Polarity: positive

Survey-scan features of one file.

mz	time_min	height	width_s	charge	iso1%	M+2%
609.238	0.11	2.7e4	15	-	-	-
611.277	0.28	3.9e3	22	-	-	-
267.951	0.31	2.5e4	32	-	-	-
1080.220	0.31	3.9e3	17	-	-	-
265.954	0.33	2.1e4	18	-	-	-
153.998	0.33	4.6e3	13	-	-	-
223.567	0.33	3.4e3	29	-	-	-
821.862	0.33	3.3e3	14	-	-	-
405.470	0.33	2.7e3	8	-	-	-
562.320	0.39	4.8e3	21	-	-	-
821.391	0.39	3.9e3	8	2	84	-
550.827	0.39	3.5e3	13	2	50	-
561.851	0.39	3.1e3	18	-	-	-
1125.757	0.39	2.5e3	25	-	-	-
1123.459	0.39	1.5e3	14	-	-	-
1103.621	0.41	2.2e3	13	-	-	-
117.591	0.41	1.6e3	34	-	-	-
117.591	0.44	1.8e3	14	-	-	-
304.646	0.49	7.3e3	58	-	-	-
608.502	0.49	2.0e3	13	-	-	-
829.390	0.51	3.4e3	19	-	-	-
570.326	0.51	2.4e3	26	-	-	-
203.089	0.51	2.2e3	14	-	-	-
405.439	0.51	1.3e3	13	-	-	-
812.403	0.54	3.1e3	29	-	-	-
1419.195	0.54	2.6e3	22	-	-	-
309.004	0.57	3.3e4	20	1	5	-
810.340	0.57	1.0e4	13	2	81	-
540.947	0.57	7.4e3	91	-	-	-
154.001	0.57	6.1e3	13	-	-	-
307.989	0.57	5.9e3	15	-	-	-
1124.537	0.57	4.5e3	21	-	-	-
154.999	0.57	3.4e3	26	-	-	-
1123.796	0.57	2.9e3	20	-	-	-
811.943	0.57	2.1e3	18	-	-	-
1103.639	0.57	1.5e3	9	-	-	-
1126.548	0.60	3.5e3	30	-	-	-
562.345	0.63	5.4e3	96	-	-	-
609.229	0.63	4.5e3	37	-	-	-
265.956	0.63	1.6e3	23	-	-	-
